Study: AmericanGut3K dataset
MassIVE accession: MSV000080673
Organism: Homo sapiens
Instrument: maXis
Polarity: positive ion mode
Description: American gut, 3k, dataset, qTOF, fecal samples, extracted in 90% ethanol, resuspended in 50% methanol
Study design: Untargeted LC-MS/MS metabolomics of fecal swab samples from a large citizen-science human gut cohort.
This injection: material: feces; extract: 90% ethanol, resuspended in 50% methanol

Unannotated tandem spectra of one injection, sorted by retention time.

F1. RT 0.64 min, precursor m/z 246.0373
| m/z | rel. int. |
|---|---|
| 246.0376 | 999 |
| 244.1990 | 64 |
| 233.0759 | 72 |
| 229.0039 | 54 |
| 225.9274 | 62 |
| 224.9210 | 77 |
| 220.0573 | 52 |
| 201.1242 | 130 |
| 201.0081 | 87 |
| 194.9461 | 50 |
| 178.9679 | 77 |
| 177.1622 | 52 |
| 171.0974 | 58 |
| 168.1176 | 68 |
| 156.0751 | 52 |
| 147.1109 | 62 |
| 134.1028 | 50 |
| 133.0933 | 54 |
| 128.0797 | 50 |
| 127.0857 | 70 |
| 118.0855 | 58 |
| 114.9821 | 81 |
| 109.0583 | 54 |
| 103.0780 | 56 |
| 98.0602 | 58 |
| 86.0877 | 64 |
| 84.0838 | 60 |
| 84.0458 | 58 |

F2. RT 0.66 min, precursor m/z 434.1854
| m/z | rel. int. |
|---|---|
| 434.1888 | 999 |
| 431.3520 | 32 |
| 381.9805 | 31 |
| 369.2406 | 31 |
| 357.1571 | 38 |
| 352.9784 | 32 |
| 350.1690 | 35 |
| 314.1461 | 41 |
| 306.1449 | 38 |
| 305.9912 | 32 |
| 301.1907 | 32 |
| 289.1304 | 34 |
| 285.1237 | 41 |
| 281.2016 | 34 |
| 272.1575 | 47 |
| 270.1050 | 41 |
| 261.8692 | 43 |
| 246.1157 | 46 |
| 235.0440 | 43 |
| 232.1484 | 46 |
| 201.0601 | 34 |
| 195.1246 | 37 |
| 192.0605 | 34 |
| 173.0590 | 38 |
| 170.0902 | 52 |
| 169.0950 | 41 |
| 129.1386 | 31 |
| 116.9867 | 37 |

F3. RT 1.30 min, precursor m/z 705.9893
| m/z | rel. int. |
|---|---|
| 680.6664 | 49 |
| 645.0202 | 172 |
| 644.0141 | 999 |
| 631.5726 | 85 |
| 622.0252 | 80 |
| 613.9710 | 44 |
| 607.9736 | 46 |
| 603.0132 | 56 |
| 602.0194 | 109 |
| 597.0714 | 63 |
| 589.0245 | 53 |
| 562.6063 | 68 |
| 541.2739 | 46 |
| 518.0011 | 61 |
| 436.3167 | 121 |
| 435.9709 | 53 |
| 421.2017 | 53 |
| 413.9954 | 68 |
| 400.1122 | 58 |
| 395.9781 | 78 |
| 293.0371 | 53 |
| 288.9807 | 49 |
| 277.8969 | 82 |
| 267.9345 | 65 |
| 217.0977 | 46 |
| 193.9106 | 46 |
| 182.9631 | 39 |
| 102.9705 | 82 |

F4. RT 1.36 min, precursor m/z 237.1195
| m/z | rel. int. |
|---|---|
| 237.1226 | 716 |
| 231.0618 | 333 |
| 216.1475 | 350 |
| 214.9265 | 466 |
| 212.0866 | 400 |
| 204.8875 | 466 |
| 193.1302 | 433 |
| 190.0814 | 500 |
| 190.0583 | 550 |
| 187.0491 | 550 |
| 176.1035 | 999 |
| 175.1171 | 583 |
| 165.1437 | 583 |
| 165.0266 | 416 |
| 151.1287 | 649 |
| 150.1084 | 600 |
| 148.1073 | 516 |
| 147.1190 | 866 |
| 120.0839 | 633 |
| 105.0756 | 600 |

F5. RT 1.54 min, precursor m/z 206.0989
| m/z | rel. int. |
|---|---|
| 189.0786 | 80 |
| 188.0707 | 999 |
| 170.0569 | 120 |
| 163.1113 | 32 |
| 162.1173 | 38 |
| 160.0977 | 44 |
| 159.0925 | 74 |
| 152.0545 | 38 |
| 152.0145 | 34 |
| 146.0603 | 734 |
| 144.0791 | 175 |
| 143.0723 | 40 |
| 132.0807 | 54 |
| 130.0678 | 33 |
| 118.0663 | 161 |
| 111.0488 | 53 |
| 91.0525 | 45 |

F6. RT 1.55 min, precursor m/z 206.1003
| m/z | rel. int. |
|---|---|
| 189.0710 | 106 |
| 188.0701 | 999 |
| 170.0578 | 39 |
| 159.0904 | 82 |
| 151.0172 | 37 |
| 147.0564 | 36 |
| 146.0597 | 262 |
| 144.0808 | 39 |
| 143.0753 | 80 |
| 132.0831 | 53 |
| 118.0662 | 138 |

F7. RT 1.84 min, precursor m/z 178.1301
| m/z | rel. int. |
|---|---|
| 170.9603 | 105 |
| 162.0666 | 160 |
| 156.9628 | 197 |
| 146.9611 | 148 |
| 119.0489 | 999 |
| 117.0558 | 204 |

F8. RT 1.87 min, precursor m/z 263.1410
| m/z | rel. int. |
|---|---|
| 263.1409 | 486 |
| 261.1298 | 999 |
| 198.0342 | 199 |
| 193.0593 | 102 |
| 188.1042 | 111 |
| 159.0948 | 88 |
| 153.1098 | 79 |
| 139.1221 | 116 |
| 132.1015 | 222 |
| 117.0670 | 97 |
| 107.0480 | 125 |

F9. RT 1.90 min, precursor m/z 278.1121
| m/z | rel. int. |
|---|---|
| 276.1120 | 999 |
| 273.0722 | 92 |
| 261.1011 | 96 |
| 257.0280 | 170 |
| 256.9194 | 105 |
| 253.9939 | 78 |
| 252.8784 | 92 |
| 252.0812 | 142 |
| 239.0187 | 101 |
| 231.0910 | 124 |
| 226.0603 | 82 |
| 219.0301 | 96 |
| 213.9073 | 115 |
| 207.0690 | 115 |
| 198.9985 | 115 |
| 191.0914 | 151 |
| 182.0819 | 105 |
| 181.0399 | 147 |
| 167.0333 | 142 |
| 163.0320 | 147 |
| 134.9827 | 137 |
| 120.0841 | 87 |
| 86.0943 | 105 |
| 84.0445 | 115 |

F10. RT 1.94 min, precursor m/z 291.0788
| m/z | rel. int. |
|---|---|
| 291.0829 | 999 |
| 289.0868 | 783 |
| 284.9392 | 81 |
| 281.1187 | 83 |
| 274.1014 | 101 |
| 273.0966 | 429 |
| 265.0928 | 88 |
| 255.0886 | 263 |
| 239.0173 | 88 |
| 233.0839 | 73 |
| 232.9279 | 73 |
| 232.0868 | 117 |
| 229.2599 | 117 |
| 221.0737 | 78 |
| 218.1286 | 75 |
| 215.0593 | 75 |
| 198.0471 | 73 |
| 198.0078 | 78 |
| 197.0476 | 320 |
| 195.0554 | 112 |
| 171.1353 | 86 |
| 158.0145 | 88 |
| 139.0318 | 86 |
| 139.0018 | 343 |
| 137.0702 | 78 |
| 132.0943 | 81 |
| 127.0402 | 151 |
| 85.1014 | 86 |

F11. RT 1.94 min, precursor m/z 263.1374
| m/z | rel. int. |
|---|---|
| 263.1377 | 331 |
| 261.1313 | 999 |
| 261.0800 | 35 |

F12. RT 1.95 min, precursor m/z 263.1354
| m/z | rel. int. |
|---|---|
| 263.1357 | 190 |
| 261.1312 | 999 |

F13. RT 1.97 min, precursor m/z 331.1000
| m/z | rel. int. |
|---|---|
| 331.0984 | 999 |
| 309.0313 | 105 |
| 304.1138 | 82 |
| 303.1795 | 88 |
| 289.0552 | 134 |
| 286.0953 | 98 |
| 285.1051 | 95 |
| 261.1324 | 174 |
| 258.0322 | 108 |
| 251.0909 | 147 |
| 248.0867 | 92 |
| 247.0777 | 121 |
| 213.1023 | 108 |
| 201.0908 | 111 |
| 198.0667 | 82 |
| 191.0426 | 134 |
| 189.1231 | 147 |
| 177.1412 | 85 |
| 173.0865 | 128 |
| 169.0691 | 105 |
| 166.1063 | 164 |
| 142.0840 | 95 |
| 140.0158 | 82 |
| 135.0880 | 105 |
| 134.0568 | 92 |
| 111.0921 | 85 |
| 98.0580 | 79 |
| 84.0812 | 92 |

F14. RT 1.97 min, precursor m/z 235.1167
| m/z | rel. int. |
|---|---|
| 235.1183 | 768 |
| 231.1076 | 820 |
| 216.1125 | 692 |
| 210.9325 | 743 |
| 207.1124 | 615 |
| 201.1683 | 948 |
| 191.0704 | 768 |
| 190.0864 | 871 |
| 177.0963 | 692 |
| 171.0811 | 692 |
| 161.1276 | 820 |
| 159.0917 | 410 |
| 159.0244 | 666 |
| 151.1144 | 896 |
| 148.1060 | 999 |
| 148.0703 | 666 |
| 147.0672 | 512 |
| 136.0395 | 615 |
| 128.0624 | 999 |
| 119.0635 | 435 |
| 103.0390 | 487 |

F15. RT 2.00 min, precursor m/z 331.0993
| m/z | rel. int. |
|---|---|
| 331.1023 | 999 |
| 329.1336 | 59 |
| 320.7755 | 70 |
| 312.1657 | 59 |
| 311.1635 | 82 |
| 292.8358 | 66 |
| 288.9211 | 89 |
| 285.1027 | 100 |
| 274.0602 | 64 |
| 273.0569 | 75 |
| 232.0304 | 59 |
| 227.1782 | 73 |
| 216.9880 | 59 |
| 214.9990 | 68 |
| 213.0340 | 164 |
| 201.0899 | 104 |
| 200.9417 | 61 |
| 197.1205 | 61 |
| 193.0480 | 59 |
| 188.0387 | 75 |
| 185.0963 | 168 |
| 163.1030 | 79 |
| 129.0609 | 91 |
| 122.0166 | 75 |
| 120.0837 | 73 |
| 114.0667 | 75 |
| 102.0535 | 75 |
| 86.0943 | 127 |

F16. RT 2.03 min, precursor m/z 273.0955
| m/z | rel. int. |
|---|---|
| 273.0986 | 879 |
| 269.0833 | 492 |
| 257.1407 | 462 |
| 255.0834 | 567 |
| 251.0162 | 492 |
| 248.9205 | 507 |
| 247.0515 | 418 |
| 241.9351 | 328 |
| 241.0780 | 641 |
| 237.1372 | 492 |
| 217.1023 | 418 |
| 215.0570 | 999 |
| 206.1300 | 447 |
| 173.0399 | 820 |
| 166.0648 | 403 |
| 165.0165 | 373 |
| 154.9832 | 507 |
| 151.0254 | 373 |
| 148.1179 | 283 |
| 139.0025 | 283 |
| 120.0832 | 581 |
| 118.0840 | 298 |
| 101.0030 | 328 |
| 76.0349 | 373 |

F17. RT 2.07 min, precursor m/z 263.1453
| m/z | rel. int. |
|---|---|
| 261.1305 | 999 |
| 245.0483 | 847 |
| 244.1210 | 478 |
| 242.0795 | 760 |
| 240.0441 | 760 |
| 227.0638 | 478 |
| 212.0172 | 500 |
| 208.1529 | 673 |
| 207.0598 | 521 |
| 202.1070 | 608 |
| 202.0712 | 478 |
| 195.0047 | 500 |
| 190.1262 | 673 |
| 184.0888 | 586 |
| 181.1224 | 586 |
| 168.0947 | 695 |
| 159.0676 | 804 |
| 158.9952 | 543 |
| 154.0267 | 760 |
| 137.0026 | 717 |
| 132.0820 | 565 |
| 107.0468 | 500 |
| 87.0434 | 630 |
| 86.0957 | 565 |

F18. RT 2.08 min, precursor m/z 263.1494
| m/z | rel. int. |
|---|---|
| 261.1275 | 734 |
| 253.9509 | 406 |
| 250.0526 | 546 |
| 249.1515 | 343 |
| 247.0583 | 375 |
| 245.1322 | 453 |
| 235.1408 | 640 |
| 234.0875 | 437 |
| 224.1379 | 453 |
| 218.1009 | 406 |
| 214.1138 | 421 |
| 212.0150 | 343 |
| 207.1162 | 500 |
| 190.9659 | 359 |
| 189.0759 | 406 |
| 188.0747 | 609 |
| 180.0869 | 484 |
| 175.0999 | 515 |
| 171.0659 | 359 |
| 169.0538 | 390 |
| 167.1478 | 312 |
| 151.1505 | 359 |
| 139.9766 | 500 |
| 137.1339 | 343 |
| 128.8879 | 312 |
| 86.0962 | 999 |
| 84.0780 | 827 |

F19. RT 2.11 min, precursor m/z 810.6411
| m/z | rel. int. |
|---|---|
| 808.2841 | 72 |
| 742.6293 | 60 |
| 725.7327 | 65 |
| 712.1772 | 58 |
| 703.8611 | 69 |
| 613.5760 | 91 |
| 608.2351 | 385 |
| 608.1435 | 56 |
| 507.0216 | 60 |
| 478.9095 | 62 |
| 452.9953 | 97 |
| 421.1499 | 118 |
| 406.1389 | 58 |
| 405.1458 | 106 |
| 387.1448 | 120 |
| 347.1311 | 60 |
| 331.0950 | 62 |
| 257.1098 | 56 |
| 218.0710 | 132 |
| 189.0949 | 185 |
| 188.0909 | 999 |
| 182.0483 | 98 |
| 170.0805 | 522 |
| 168.0626 | 218 |
| 152.0682 | 58 |
| 138.0569 | 452 |
| 128.0709 | 109 |
| 102.0977 | 60 |

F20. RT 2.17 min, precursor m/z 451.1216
| m/z | rel. int. |
|---|---|
| 451.1220 | 999 |
| 448.4508 | 92 |
| 448.2128 | 61 |
| 438.5350 | 67 |
| 432.1546 | 65 |
| 396.8893 | 108 |
| 364.0257 | 90 |
| 350.2116 | 57 |
| 306.0162 | 57 |
| 292.1178 | 57 |
| 288.1101 | 57 |
| 279.0935 | 57 |
| 276.9493 | 80 |
| 266.0924 | 69 |
| 265.0497 | 59 |
| 255.2203 | 61 |
| 246.1087 | 57 |
| 239.0897 | 65 |
| 239.0122 | 61 |
| 215.0996 | 55 |
| 212.0547 | 67 |
| 187.1168 | 77 |
| 142.9405 | 53 |
| 127.0730 | 53 |
| 126.0556 | 71 |
| 124.0812 | 82 |
| 123.0421 | 65 |
| 119.0864 | 59 |

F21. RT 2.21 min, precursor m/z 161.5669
| m/z | rel. int. |
|---|---|
| 155.8638 | 49 |
| 148.0568 | 428 |
| 145.0195 | 166 |
| 139.9908 | 63 |
| 139.0530 | 999 |
| 135.0503 | 193 |
| 126.0444 | 385 |
| 122.0391 | 65 |
| 120.9741 | 74 |
| 119.0040 | 146 |
| 114.0771 | 92 |
| 113.0355 | 58 |
| 100.9903 | 42 |
| 89.0600 | 61 |
| 81.0702 | 36 |

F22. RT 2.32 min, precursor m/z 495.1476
| m/z | rel. int. |
|---|---|
| 495.1491 | 999 |
| 493.1852 | 28 |
| 487.1452 | 26 |
| 479.0675 | 27 |
| 477.2173 | 27 |
| 474.2490 | 35 |
| 472.9304 | 26 |
| 456.0331 | 26 |
| 434.2762 | 29 |
| 407.8237 | 29 |
| 377.6590 | 29 |
| 376.2041 | 33 |
| 375.2220 | 44 |
| 375.1860 | 28 |
| 352.1898 | 29 |
| 338.1671 | 28 |
| 331.1847 | 27 |
| 323.1402 | 28 |
| 305.1851 | 30 |
| 270.1049 | 28 |
| 263.1533 | 30 |
| 234.1060 | 32 |
| 175.1492 | 26 |
| 168.0933 | 26 |
| 142.0682 | 38 |
| 120.0674 | 31 |
| 119.0859 | 29 |
| 101.0699 | 25 |

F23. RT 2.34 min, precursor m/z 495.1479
| m/z | rel. int. |
|---|---|
| 495.1493 | 999 |
| 489.7166 | 30 |
| 475.2540 | 21 |
| 471.6811 | 23 |
| 449.2014 | 26 |
| 432.2273 | 21 |
| 422.1097 | 23 |
| 400.2099 | 21 |
| 397.1212 | 27 |
| 395.2203 | 27 |
| 375.2050 | 121 |
| 357.1256 | 25 |
| 327.1558 | 19 |
| 318.1275 | 20 |
| 311.0069 | 18 |
| 295.1755 | 22 |
| 294.0766 | 19 |
| 273.9673 | 21 |
| 272.0856 | 23 |
| 257.1179 | 19 |
| 247.0161 | 19 |
| 243.1129 | 19 |
| 241.1174 | 23 |
| 236.1109 | 19 |
| 236.0890 | 29 |
| 202.0097 | 19 |
| 178.0326 | 23 |
| 131.0092 | 19 |

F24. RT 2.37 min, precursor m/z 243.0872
| m/z | rel. int. |
|---|---|
| 243.0849 | 999 |
| 234.0738 | 111 |
| 227.0659 | 105 |
| 226.1843 | 158 |
| 202.0228 | 66 |
| 201.1243 | 119 |
| 198.0334 | 69 |
| 197.0433 | 210 |
| 197.0175 | 75 |
| 188.8949 | 133 |
| 186.0554 | 80 |
| 185.0489 | 371 |
| 183.1064 | 130 |
| 166.0873 | 108 |
| 163.0335 | 83 |
| 158.0170 | 61 |
| 157.0107 | 280 |
| 156.0867 | 72 |
| 149.0597 | 64 |
| 140.0074 | 83 |
| 139.0035 | 573 |
| 136.9327 | 80 |
| 132.1018 | 77 |
| 131.0475 | 86 |
| 111.0048 | 72 |
| 103.0567 | 69 |
| 86.0938 | 158 |
| 85.0800 | 80 |

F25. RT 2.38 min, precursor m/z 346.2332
| m/z | rel. int. |
|---|---|
| 344.2288 | 62 |
| 329.2073 | 52 |
| 328.2047 | 269 |
| 327.2015 | 999 |
| 283.1755 | 35 |
| 239.1498 | 34 |
| 221.1393 | 43 |
| 177.1124 | 163 |
| 133.0856 | 361 |
| 89.0595 | 303 |

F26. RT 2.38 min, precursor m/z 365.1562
| m/z | rel. int. |
|---|---|
| 365.1575 | 999 |
| 363.1638 | 807 |
| 306.1695 | 35 |
| 305.1561 | 111 |

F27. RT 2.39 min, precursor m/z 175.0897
| m/z | rel. int. |
|---|---|
| 175.0889 | 999 |
| 173.0641 | 40 |
| 171.0528 | 21 |
| 166.0577 | 25 |
| 165.0615 | 94 |
| 157.0867 | 30 |
| 153.0786 | 47 |
| 147.0519 | 119 |
| 145.0410 | 34 |
| 131.0647 | 149 |
| 126.0412 | 47 |
| 109.0521 | 36 |
| 103.0186 | 27 |
| 89.0611 | 30 |

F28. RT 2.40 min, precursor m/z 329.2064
| m/z | rel. int. |
|---|---|
| 327.2018 | 947 |
| 283.1759 | 79 |
| 239.1485 | 77 |
| 221.1389 | 91 |
| 178.1156 | 55 |
| 177.1119 | 406 |
| 134.0896 | 83 |
| 133.0858 | 999 |
| 90.0626 | 55 |
| 89.0597 | 948 |

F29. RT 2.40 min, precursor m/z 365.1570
| m/z | rel. int. |
|---|---|
| 365.1593 | 144 |
| 363.1631 | 999 |
| 306.1609 | 34 |
| 305.1572 | 131 |

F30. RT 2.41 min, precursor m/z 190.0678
| m/z | rel. int. |
|---|---|
| 190.0683 | 999 |
| 181.0378 | 44 |
| 169.0183 | 22 |
| 168.9262 | 47 |
| 168.0528 | 83 |
| 167.9814 | 43 |
| 161.1123 | 53 |
| 161.0660 | 415 |
| 159.0329 | 30 |
| 155.0455 | 40 |
| 148.0612 | 40 |
| 139.0524 | 88 |
| 135.0479 | 48 |
| 131.0195 | 31 |
| 126.0430 | 66 |
| 121.9684 | 22 |
| 114.9728 | 36 |
| 100.0281 | 58 |

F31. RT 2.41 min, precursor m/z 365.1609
| m/z | rel. int. |
|---|---|
| 365.1609 | 86 |
| 363.1625 | 999 |
| 305.1582 | 125 |

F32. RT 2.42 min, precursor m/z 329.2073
| m/z | rel. int. |
|---|---|
| 329.2034 | 31 |
| 327.2014 | 999 |
| 283.1754 | 85 |
| 239.1478 | 53 |
| 221.1384 | 73 |
| 195.1229 | 31 |
| 178.1142 | 40 |
| 177.1118 | 344 |
| 134.0899 | 64 |
| 133.0858 | 900 |
| 89.0596 | 887 |

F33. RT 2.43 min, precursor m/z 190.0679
| m/z | rel. int. |
|---|---|
| 190.0685 | 999 |
| 177.9433 | 58 |
| 161.0647 | 450 |
| 159.0371 | 27 |
| 152.0592 | 47 |
| 148.0567 | 120 |
| 147.0189 | 46 |
| 145.0856 | 47 |
| 142.0783 | 38 |
| 139.0520 | 71 |
| 133.0155 | 30 |
| 126.0398 | 41 |
| 115.0098 | 58 |
| 103.0333 | 35 |
| 97.9929 | 39 |

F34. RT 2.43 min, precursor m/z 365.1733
| m/z | rel. int. |
|---|---|
| 363.1624 | 999 |
| 305.1570 | 130 |

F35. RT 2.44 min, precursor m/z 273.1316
| m/z | rel. int. |
|---|---|
| 273.1318 | 999 |
| 270.7068 | 62 |
| 256.1957 | 53 |
| 255.0405 | 55 |
| 251.1502 | 27 |
| 244.1614 | 74 |
| 242.1371 | 34 |
| 231.0878 | 38 |
| 229.0952 | 38 |
| 228.1172 | 36 |
| 227.0691 | 46 |
| 226.1486 | 65 |
| 206.0754 | 48 |
| 199.1140 | 31 |
| 197.1653 | 29 |
| 193.0239 | 58 |
| 184.0652 | 51 |
| 177.8011 | 56 |
| 170.9569 | 63 |
| 149.0380 | 65 |
| 145.1007 | 50 |
| 130.0628 | 46 |
| 84.0794 | 39 |
| 76.9720 | 55 |

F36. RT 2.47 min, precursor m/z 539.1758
| m/z | rel. int. |
|---|---|
| 539.1741 | 999 |
| 536.1681 | 29 |
| 498.7265 | 31 |
| 442.2318 | 23 |
| 439.2303 | 47 |
| 438.2292 | 29 |
| 420.2238 | 54 |
| 419.2326 | 69 |
| 411.1578 | 35 |
| 400.0733 | 26 |
| 364.1884 | 25 |
| 349.0961 | 27 |
| 319.0803 | 26 |
| 317.0247 | 27 |
| 307.1961 | 26 |
| 273.0450 | 39 |
| 244.9204 | 26 |
| 232.9155 | 24 |
| 228.0903 | 34 |
| 223.1056 | 28 |
| 177.1631 | 30 |
| 157.0463 | 25 |
| 142.9397 | 74 |
| 132.0835 | 35 |
| 122.0856 | 22 |
| 117.0700 | 29 |
| 104.0636 | 25 |
| 89.0597 | 28 |

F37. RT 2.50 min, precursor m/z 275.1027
| m/z | rel. int. |
|---|---|
| 275.1052 | 191 |
| 273.1350 | 112 |
| 237.0756 | 79 |
| 230.9575 | 94 |
| 216.0395 | 88 |
| 207.1195 | 94 |
| 203.0863 | 91 |
| 202.0846 | 999 |
| 198.0566 | 76 |
| 194.0578 | 170 |
| 193.8258 | 76 |
| 189.0845 | 115 |
| 188.0714 | 97 |
| 184.0766 | 510 |
| 172.0675 | 97 |
| 170.0618 | 100 |
| 168.0741 | 103 |
| 166.0670 | 79 |
| 160.0970 | 100 |
| 159.0945 | 264 |
| 156.0689 | 85 |
| 154.0664 | 70 |
| 153.0892 | 82 |
| 131.0450 | 67 |
| 130.0668 | 146 |
| 129.0704 | 100 |
| 128.0613 | 79 |
| 97.0664 | 73 |

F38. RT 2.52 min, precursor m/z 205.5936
| m/z | rel. int. |
|---|---|
| 189.0431 | 132 |
| 184.0771 | 101 |
| 183.0793 | 888 |
| 181.0365 | 186 |
| 179.0224 | 45 |
| 171.0329 | 37 |
| 163.0271 | 306 |
| 162.0624 | 40 |
| 161.0653 | 999 |
| 152.0586 | 38 |
| 148.0585 | 160 |
| 147.0136 | 34 |
| 145.0184 | 62 |
| 142.9997 | 32 |
| 139.0482 | 44 |
| 126.0451 | 69 |
| 119.0019 | 58 |
| 116.9873 | 32 |

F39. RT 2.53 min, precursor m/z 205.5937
| m/z | rel. int. |
|---|---|
| 195.9897 | 36 |
| 190.0544 | 37 |
| 189.0432 | 183 |
| 184.0837 | 37 |
| 183.0788 | 999 |
| 182.0596 | 37 |
| 182.0105 | 40 |
| 181.0389 | 182 |
| 174.0737 | 34 |
| 163.0245 | 211 |
| 162.0695 | 93 |
| 161.0653 | 732 |
| 161.0107 | 37 |
| 160.0575 | 35 |
| 150.0296 | 39 |
| 148.0568 | 178 |
| 147.0527 | 39 |
| 145.0171 | 234 |
| 143.9852 | 33 |
| 139.0519 | 332 |
| 126.0416 | 135 |
| 124.9883 | 50 |
| 121.0881 | 35 |
| 105.0139 | 38 |
| 99.0296 | 37 |
| 89.0597 | 62 |
| 87.0495 | 43 |

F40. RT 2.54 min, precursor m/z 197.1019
| m/z | rel. int. |
|---|---|
| 197.1030 | 999 |
| 192.0777 | 62 |
| 191.0758 | 76 |
| 190.9652 | 36 |
| 189.9925 | 28 |
| 186.0275 | 64 |
| 178.0949 | 43 |
| 176.0822 | 61 |
| 175.0879 | 189 |
| 174.0222 | 50 |
| 166.0051 | 39 |
| 165.0633 | 102 |
| 155.0717 | 40 |
| 153.0792 | 42 |
| 152.0205 | 42 |
| 149.0627 | 59 |
| 147.0528 | 37 |
| 133.0825 | 49 |
| 132.0661 | 56 |
| 131.0646 | 141 |
| 128.0179 | 55 |
| 121.9329 | 42 |
| 121.0364 | 37 |
| 108.9101 | 42 |
| 107.0533 | 64 |
| 93.0565 | 37 |
| 85.0181 | 58 |
| 83.0845 | 36 |

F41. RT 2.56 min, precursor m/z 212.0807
| m/z | rel. int. |
|---|---|
| 212.0808 | 999 |
| 207.0571 | 55 |
| 203.0560 | 46 |
| 195.0904 | 59 |
| 190.0702 | 162 |
| 188.0317 | 55 |
| 183.1507 | 55 |
| 183.0784 | 389 |
| 174.0731 | 62 |
| 168.0562 | 50 |
| 164.0427 | 46 |
| 162.0701 | 142 |
| 161.0669 | 393 |
| 153.0578 | 50 |
| 151.1115 | 59 |
| 148.0542 | 151 |
| 147.0388 | 52 |
| 146.0417 | 110 |
| 143.9958 | 50 |
| 139.0508 | 190 |
| 136.0843 | 57 |
| 133.1018 | 151 |
| 133.0203 | 75 |
| 124.9896 | 75 |
| 116.0158 | 52 |
| 113.0370 | 50 |
| 95.0487 | 53 |
| 84.0148 | 64 |

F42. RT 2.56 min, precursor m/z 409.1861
| m/z | rel. int. |
|---|---|
| 409.1897 | 107 |
| 407.1885 | 999 |
| 349.1825 | 111 |

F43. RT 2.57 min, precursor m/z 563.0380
| m/z | rel. int. |
|---|---|
| 551.7088 | 87 |
| 533.1683 | 63 |
| 500.2288 | 61 |
| 489.5161 | 58 |
| 483.2628 | 60 |
| 482.2662 | 318 |
| 481.2629 | 999 |
| 463.5134 | 61 |
| 400.9749 | 61 |
| 384.1658 | 72 |
| 362.1982 | 58 |
| 349.2345 | 85 |
| 318.1406 | 60 |
| 311.0278 | 69 |
| 295.0131 | 193 |
| 294.9856 | 60 |
| 294.0183 | 200 |
| 293.0129 | 898 |
| 279.1334 | 74 |
| 271.0285 | 60 |
| 252.0916 | 60 |
| 241.0828 | 56 |
| 240.0937 | 67 |
| 192.1006 | 114 |
| 189.0638 | 67 |
| 183.0368 | 60 |
| 141.1047 | 69 |
| 111.1451 | 58 |

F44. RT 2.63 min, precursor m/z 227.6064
| m/z | rel. int. |
|---|---|
| 225.0674 | 87 |
| 207.0558 | 260 |
| 205.0927 | 999 |
| 205.0468 | 46 |
| 189.0415 | 134 |
| 184.0823 | 46 |
| 183.0778 | 315 |
| 181.0360 | 106 |
| 174.0780 | 52 |
| 163.0297 | 83 |
| 162.0733 | 37 |
| 161.0649 | 424 |
| 160.0591 | 43 |
| 145.0186 | 105 |
| 139.0541 | 192 |
| 126.0440 | 48 |
| 124.0444 | 34 |
| 100.9908 | 69 |

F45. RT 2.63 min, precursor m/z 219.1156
| m/z | rel. int. |
|---|---|
| 219.1160 | 999 |
| 217.0911 | 42 |
| 216.0278 | 19 |
| 202.0748 | 16 |
| 199.0746 | 18 |
| 197.1011 | 41 |
| 197.0822 | 25 |
| 193.0637 | 28 |
| 192.0842 | 24 |
| 191.0694 | 36 |
| 176.0427 | 22 |
| 175.0675 | 19 |
| 171.0490 | 30 |
| 166.0862 | 36 |
| 164.0024 | 18 |
| 161.8838 | 13 |
| 159.0964 | 26 |
| 155.0637 | 24 |
| 149.0475 | 16 |
| 147.0492 | 72 |
| 144.0701 | 56 |
| 137.0312 | 16 |
| 131.0635 | 39 |
| 129.0711 | 16 |
| 129.0391 | 22 |
| 121.0081 | 26 |
| 109.0978 | 22 |
| 89.0608 | 21 |

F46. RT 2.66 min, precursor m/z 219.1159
| m/z | rel. int. |
|---|---|
| 219.1171 | 999 |
| 217.0925 | 212 |
| 198.1053 | 32 |
| 197.0998 | 120 |
| 193.0730 | 62 |
| 191.0771 | 40 |
| 177.0948 | 27 |
| 175.0910 | 65 |
| 175.0107 | 46 |
| 172.0267 | 36 |
| 167.0491 | 34 |
| 166.0823 | 40 |
| 165.0644 | 60 |
| 163.0674 | 18 |
| 147.0476 | 42 |
| 140.0683 | 28 |
| 139.9688 | 29 |
| 131.0622 | 146 |
| 122.0569 | 36 |
| 111.0760 | 45 |
| 105.0212 | 38 |

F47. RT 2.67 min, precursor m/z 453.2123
| m/z | rel. int. |
|---|---|
| 453.2139 | 109 |
| 451.2151 | 999 |
| 393.2102 | 122 |

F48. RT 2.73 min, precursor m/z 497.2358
| m/z | rel. int. |
|---|---|
| 497.2369 | 999 |
| 495.2958 | 299 |
| 495.2372 | 24 |
| 494.1891 | 14 |
| 478.2579 | 19 |
| 468.6607 | 12 |
| 466.2754 | 24 |
| 438.2281 | 13 |
| 421.2132 | 38 |
| 406.1936 | 19 |
| 368.2100 | 13 |
| 366.1930 | 13 |
| 352.1809 | 14 |
| 346.1398 | 13 |
| 326.9445 | 17 |
| 323.1784 | 12 |
| 308.0695 | 19 |
| 279.1260 | 13 |
| 270.1273 | 12 |
| 265.0837 | 13 |
| 251.0731 | 14 |
| 225.0950 | 27 |
| 215.0775 | 15 |
| 211.0733 | 16 |
| 150.0768 | 12 |
| 133.0846 | 12 |
| 133.0649 | 14 |
| 132.0999 | 12 |

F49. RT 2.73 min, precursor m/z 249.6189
| m/z | rel. int. |
|---|---|
| 248.1085 | 57 |
| 233.0699 | 295 |
| 231.2858 | 49 |
| 227.1050 | 999 |
| 225.0942 | 114 |
| 225.0620 | 192 |
| 218.0969 | 57 |
| 207.0561 | 452 |
| 205.0910 | 466 |
| 196.0851 | 136 |
| 189.0432 | 227 |
| 183.0779 | 162 |
| 181.0364 | 71 |
| 174.0739 | 86 |
| 163.0287 | 220 |
| 161.0650 | 397 |
| 148.0545 | 64 |
| 145.0205 | 111 |
| 139.0512 | 102 |

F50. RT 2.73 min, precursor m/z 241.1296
| m/z | rel. int. |
|---|---|
| 241.1292 | 999 |
| 219.1143 | 65 |
| 217.0914 | 28 |
| 200.2063 | 27 |
| 198.1021 | 21 |
| 193.0769 | 36 |
| 192.0759 | 20 |
| 191.0787 | 53 |
| 189.0601 | 18 |
| 175.0921 | 48 |
| 174.0610 | 36 |
| 167.0835 | 36 |
| 166.0870 | 30 |
| 165.0591 | 24 |
| 161.0931 | 18 |
| 151.1145 | 23 |
| 147.0522 | 29 |
| 144.0706 | 111 |
| 143.0891 | 19 |
| 143.0623 | 21 |
| 140.0650 | 21 |
| 133.0946 | 28 |
| 131.0657 | 94 |
| 116.0739 | 23 |
| 105.1365 | 18 |
| 103.0275 | 16 |
| 93.0744 | 27 |
| 87.0829 | 18 |

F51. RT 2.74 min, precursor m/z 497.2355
| m/z | rel. int. |
|---|---|
| 497.2361 | 999 |
| 495.2978 | 140 |
| 495.2379 | 51 |
| 486.1680 | 8 |
| 478.2663 | 16 |
| 466.2673 | 9 |
| 463.0802 | 8 |
| 452.2553 | 31 |
| 448.1509 | 9 |
| 437.2245 | 11 |
| 408.2077 | 9 |
| 360.1241 | 8 |
| 349.1531 | 8 |
| 339.0930 | 9 |
| 318.1365 | 10 |
| 295.0619 | 9 |
| 280.0982 | 9 |
| 271.0958 | 13 |
| 253.0838 | 11 |
| 239.1498 | 8 |
| 228.0991 | 8 |
| 225.0910 | 17 |
| 222.1226 | 8 |
| 213.0932 | 9 |
| 212.0778 | 13 |
| 191.0363 | 9 |
| 155.1190 | 12 |
| 142.0812 | 9 |
